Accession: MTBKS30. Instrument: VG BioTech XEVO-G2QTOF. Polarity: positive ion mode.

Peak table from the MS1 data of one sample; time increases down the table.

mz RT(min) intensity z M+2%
457.077 3.25 6.7e2 - -
442.117 3.25 1.1e3 - -
421.191 3.25 9.7e2 1 -
403.163 3.25 8.1e2 - -
500.246 3.25 7.1e2 - -
210.119 3.26 6.2e2 - -
810.335 3.26 1.7e3 - -
217.155 3.26 7.8e2 - -
425.139 3.26 7.4e2 - -
449.220 3.26 5.9e2 - -
430.119 3.26 5.6e2 2 -
632.193 3.27 7.1e2 - -
832.271 3.27 6.0e2 1 -
403.160 3.27 1.3e3 - -
163.060 3.27 9.5e2 - -
296.103 3.27 7.2e2 - -
422.136 3.27 6.4e2 - -
427.142 3.27 1.9e3 - -
265.091 3.27 1.5e3 - -
97.028 3.27 1.3e3 - -
410.179 3.27 1.4e3 1 -
279.138 3.27 1.4e3 - -
631.192 3.27 9.9e2 2 -
127.039 3.27 9.8e2 - -
241.067 3.27 9.1e2 - -
535.209 3.27 7.2e2 - -
247.084 3.27 6.0e2 - -
832.779 3.27 5.6e2 2 -
259.081 3.27 2.1e3 - -
115.039 3.27 8.0e2 - -
697.248 3.27 7.5e2 1 -
307.012 3.27 6.3e2 - -
133.049 3.28 8.5e2 - -
85.028 3.28 5.8e2 - -
589.192 3.28 5.5e2 - -
265.094 3.28 1.3e3 - -
858.224 3.28 9.1e2 - -
241.071 3.28 8.3e2 - -
180.101 3.28 8.1e2 - -
554.258 3.28 5.6e2 - -
145.050 3.28 1.1e3 - -
535.202 3.28 7.3e2 1 -
205.087 3.28 6.2e2 - -
532.262 3.28 5.9e2 - -
631.699 3.28 5.7e2 - -
91.055 3.28 5.5e2 - -
296.106 3.28 7.9e2 - -
174.075 3.28 7.4e2 - -
406.167 3.29 5.5e2 - -
325.141 3.29 6.5e2 - -
532.267 3.29 1.0e3 - -
314.070 3.30 7.9e2 - -
178.058 3.31 1.2e3 - -
374.144 3.31 6.9e2 - -
355.097 3.31 8.6e2 - -
248.092 3.31 8.1e2 - -
147.044 3.31 5.8e2 - -
130.967 3.32 5.8e2 - -
196.069 3.32 5.8e2 - -
395.076 3.32 8.3e2 - -
500.246 3.32 1.0e3 - -
178.060 3.32 8.3e2 - -
608.281 3.32 6.3e2 - -
441.126 3.32 5.5e2 - -
471.232 3.33 2.0e3 - -
351.150 3.33 7.6e2 - -
248.087 3.33 7.0e2 - -
158.961 3.33 1.5e3 - -
178.058 3.34 6.8e2 - -
248.092 3.34 1.1e3 - -
351.159 3.34 9.8e2 - -
407.145 3.34 6.8e2 - -
500.238 3.35 1.5e3 - -
355.102 3.35 7.9e2 - -
427.136 3.35 7.6e2 - -
532.267 3.36 8.5e2 - -
518.250 3.36 5.6e2 - -
175.147 3.36 9.7e2 - -
537.265 3.36 6.7e2 - -
520.270 3.36 5.6e2 - -
191.106 3.37 9.1e2 - -
407.139 3.37 1.3e3 - -
197.116 3.37 8.6e2 - -
520.264 3.37 6.0e2 - -
536.260 3.38 2.1e3 1 -
449.037 3.38 8.9e2 - -
606.275 3.38 7.9e2 1 -
498.226 3.38 7.3e2 - -
307.090 3.38 6.9e2 - -
469.219 3.38 5.5e2 - -
624.283 3.39 2.0e3 1 -
500.243 3.39 1.1e3 1 -
606.267 3.39 7.4e2 - -
449.030 3.39 5.9e2 - -
139.039 3.39 5.5e2 - -
408.174 3.39 5.9e2 - -
393.057 3.39 1.8e3 1 -
356.106 3.39 8.6e2 - -
209.111 3.39 6.1e2 - -
181.049 3.40 1.6e3 - -
